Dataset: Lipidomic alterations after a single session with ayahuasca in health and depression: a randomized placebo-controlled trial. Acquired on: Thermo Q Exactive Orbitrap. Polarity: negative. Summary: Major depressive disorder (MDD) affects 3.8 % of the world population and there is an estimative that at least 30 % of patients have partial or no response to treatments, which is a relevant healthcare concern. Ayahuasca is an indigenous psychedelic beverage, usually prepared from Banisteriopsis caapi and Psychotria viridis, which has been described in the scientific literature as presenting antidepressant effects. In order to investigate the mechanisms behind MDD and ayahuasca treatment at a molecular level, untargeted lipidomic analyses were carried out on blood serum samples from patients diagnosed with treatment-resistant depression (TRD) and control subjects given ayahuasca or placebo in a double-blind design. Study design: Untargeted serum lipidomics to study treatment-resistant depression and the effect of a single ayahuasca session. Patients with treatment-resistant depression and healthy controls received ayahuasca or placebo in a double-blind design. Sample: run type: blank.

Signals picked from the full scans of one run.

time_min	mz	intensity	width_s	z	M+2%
6.04	141.011	2.5e5	16	-	-
6.04	465.280	1.2e5	23	-	-
6.04	126.987	6.9e4	13	-	-
6.04	172.106	6.6e4	13	-	-
6.04	213.015	6.6e4	4	-	-
6.05	302.999	1.4e5	13	-	-
6.05	375.166	8.5e4	5	-	-
6.05	336.952	7.9e4	41	-	-
6.05	147.013	7.8e4	52	-	-
6.07	183.005	9.0e4	71	-	-
6.07	300.081	7.8e4	23	-	-
6.08	145.087	9.4e4	12	-	-
6.08	371.170	8.2e4	29	-	-
6.09	147.970	9.0e4	4	-	-
6.09	257.103	7.4e4	11	-	-
6.09	222.976	7.2e4	21	-	-
6.10	412.950	8.7e4	44	-	-
6.10	149.061	7.8e4	15	-	-
6.10	445.243	7.6e4	41	-	-
6.11	246.994	9.8e4	18	-	-
6.11	209.004	8.5e4	30	-	-
6.11	479.323	8.2e4	6	-	-
6.11	444.864	6.7e4	7	-	-
6.13	301.011	1.2e5	12	-	-
6.13	283.191	8.5e4	41	-	-
6.13	343.176	8.1e4	27	-	-
6.14	517.003	9.4e4	12	-	-
6.14	234.929	8.8e4	23	-	-
6.14	357.975	8.4e4	7	-	-
6.14	259.119	8.4e4	5	-	-
6.14	287.045	7.8e4	9	-	-
6.14	413.220	7.2e4	5	-	-
6.14	140.986	7.1e4	26	-	-
6.15	347.171	7.8e4	13	-	-
6.15	183.033	7.6e4	14	-	-
6.15	375.166	6.9e4	4	-	-
6.16	161.045	9.1e4	107	-	-
6.16	189.980	7.5e4	26	-	-
6.18	230.028	9.5e4	23	-	-
6.19	347.878	8.0e4	27	-	-
6.19	188.972	8.0e4	21	-	-
6.19	522.239	7.4e4	7	-	-
6.20	319.034	7.4e4	15	-	-
6.20	127.076	7.0e4	19	-	-
6.21	373.897	2.0e5	55	-	-
6.21	217.108	8.2e4	39	-	-
6.23	141.011	2.4e5	15	-	-
6.23	146.960	1.7e5	39	-	-
6.23	285.207	8.5e4	9	-	-
6.23	229.144	8.1e4	11	-	-
6.23	169.017	7.7e4	15	-	-
6.23	257.103	7.6e4	7	-	-
6.23	547.862	7.5e4	9	-	-
6.23	234.928	7.0e4	13	-	-
6.23	259.155	6.8e4	12	-	-
6.24	224.023	7.7e4	12	-	-
6.24	149.009	7.1e4	13	-	-
6.24	568.947	6.7e4	11	-	-
6.24	246.994	6.6e4	17	-	-
6.25	372.865	8.9e4	13	-	-
6.25	223.798	7.1e4	12	-	-
6.26	141.061	1.3e5	36	-	-
6.26	251.148	8.5e4	5	-	-
6.26	229.108	7.6e4	19	-	-
6.26	213.015	7.3e4	7	-	-
6.27	217.013	3.0e5	10	-	-
6.27	401.218	1.1e5	78	-	-
6.27	290.906	1.0e5	18	-	-
6.27	171.020	9.9e4	86	-	-
6.27	259.119	9.2e4	23	-	-
6.27	572.804	7.6e4	16	-	-
6.28	217.087	1.5e5	46	-	-
6.28	157.036	8.9e4	37	-	-
6.28	147.970	7.2e4	9	-	-
6.28	225.149	6.8e4	11	-	-
6.28	299.186	6.7e4	21	-	-
6.30	242.176	2.0e5	12	-	-
6.30	125.900	1.0e5	13	-	-
6.30	156.981	9.7e4	20	-	-
6.30	375.166	8.6e4	29	-	-
6.30	211.931	8.5e4	38	-	-
6.30	185.028	7.4e4	11	-	-
6.30	341.196	7.1e4	9	-	-
6.31	131.061	7.0e4	12	-	-
6.32	141.011	2.6e5	23	-	-
6.32	365.032	1.3e5	66	-	-
6.32	513.303	7.4e4	23	-	-
6.33	318.037	1.2e5	23	-	-
6.33	182.989	6.8e4	15	-	-
6.35	165.041	9.1e4	23	-	-
6.35	356.977	7.9e4	22	-	-
6.35	157.994	7.9e4	21	-	-
6.35	257.103	7.7e4	7	-	-
6.35	461.240	7.2e4	8	-	-
6.35	283.191	7.1e4	23	-	-
6.35	111.020	6.9e4	11	-	-
6.35	389.076	6.8e4	7	-	-
6.36	403.306	3.3e5	6	1	-
6.36	187.134	1.2e5	30	-	-
6.36	183.005	8.4e4	10	-	-
6.36	253.144	7.4e4	23	-	-
6.36	249.150	7.2e4	20	-	-
6.36	213.077	6.7e4	16	-	-
6.37	255.124	8.3e4	28	-	-
6.37	375.202	7.3e4	9	-	-
6.40	352.949	7.4e4	8	-	-
6.40	298.247	6.7e4	11	-	-
6.40	230.934	6.5e4	10	-	-
6.41	132.923	7.6e4	15	-	-
6.42	216.989	1.4e5	9	-	-
6.43	217.014	2.8e5	10	-	-
6.43	175.097	9.9e4	36	-	-
6.43	619.300	8.5e4	40	-	-
6.43	471.262	8.0e4	5	-	-
6.43	311.295	7.4e4	7	-	-
6.43	122.033	7.2e4	9	-	-
6.44	146.960	1.6e5	13	-	-
6.44	216.919	1.5e5	27	-	-
6.44	614.984	1.4e5	40	-	-
6.44	257.176	6.6e4	20	-	-
6.46	424.856	8.6e4	28	-	-
6.46	412.950	7.7e4	12	-	-
6.47	469.885	1.6e5	53	-	-
6.47	217.018	1.3e5	5	-	-
6.47	155.108	1.0e5	71	-	-
6.47	231.087	7.7e4	65	-	-
6.47	316.925	6.9e4	9	-	-
6.48	229.144	1.0e5	41	-	-
6.48	113.024	7.1e4	8	-	-
6.48	419.229	6.9e4	5	-	-
6.49	171.020	9.7e4	50	-	-
6.49	451.875	8.5e4	50	-	-
6.50	176.981	8.4e4	33	-	-
6.50	274.962	8.3e4	28	-	-
6.50	331.176	7.0e4	11	-	-
6.50	172.106	6.7e4	12	-	-
6.52	406.936	8.9e4	31	-	-
6.52	163.040	7.8e4	23	-	-
6.53	361.187	8.9e4	4	-	-
6.53	149.061	7.7e4	22	-	-
6.53	178.095	7.6e4	15	-	-
6.53	301.166	6.7e4	7	-	-
6.54	211.098	6.8e4	7	-	-
6.54	191.108	6.6e4	8	-	-
6.55	352.949	9.1e4	53	-	-
6.55	490.872	7.2e4	7	-	-
6.55	215.165	6.7e4	13	-	-
6.57	217.090	1.1e5	21	-	-
6.57	361.012	8.2e4	56	-	-
6.57	171.066	8.0e4	26	-	-
6.58	394.981	1.9e5	34	-	-
6.58	141.063	1.2e5	12	-	-
6.58	125.900	1.1e5	23	-	-
6.59	141.011	2.5e5	18	-	-
6.60	227.129	1.2e5	37	-	-
6.60	391.316	9.3e4	23	-	-
6.60	112.002	7.6e4	35	-	-
6.60	376.892	7.3e4	11	-	-
6.60	555.302	7.0e4	6	-	-
6.61	465.280	1.4e5	34	-	-
6.61	132.923	8.4e4	18	-	-
6.61	445.258	7.5e4	4	-	-
6.61	301.078	7.5e4	10	-	-
6.63	336.952	1.0e5	10	-	-
6.63	403.197	9.1e4	20	-	-
6.63	206.980	7.1e4	21	-	-
6.63	846.614	6.8e4	10	-	-
6.64	229.045	7.1e4	53	-	-
6.65	141.022	2.2e5	22	-	-
6.65	569.222	8.7e4	18	-	-
6.66	139.023	9.2e4	17	-	-
6.66	188.972	9.1e4	22	-	-
6.66	122.033	8.0e4	9	-	-
6.66	563.275	7.2e4	6	-	-
6.66	227.092	6.6e4	4	-	-
6.67	141.061	1.3e5	39	-	-
6.67	274.962	9.1e4	23	-	-
6.67	301.129	8.3e4	16	-	-
6.67	300.081	8.1e4	39	-	-
6.67	572.804	7.4e4	9	-	-
6.67	465.352	7.0e4	5	-	-
6.69	469.312	7.4e4	7	-	-
6.69	333.156	6.8e4	8	-	-
6.70	334.897	2.2e5	120	-	-
6.70	146.960	1.6e5	20	-	-
6.70	123.056	9.7e4	5	-	-
6.70	140.974	9.3e4	5	-	-
6.70	280.236	7.6e4	9	-	-
6.71	357.192	9.2e4	47	-	-
6.71	428.915	7.8e4	45	-	-
6.71	543.230	7.3e4	18	-	-
6.72	188.898	2.7e5	116	-	-
6.72	442.980	1.5e5	28	-	-
6.72	186.114	1.2e5	79	-	-
6.72	329.161	1.0e5	32	-	-
6.72	183.005	1.0e5	31	-	-
6.72	169.017	8.7e4	23	-	-
6.72	389.182	6.9e4	8	-	-
6.74	146.971	1.4e5	77	-	-
6.74	413.220	8.6e4	9	-	-
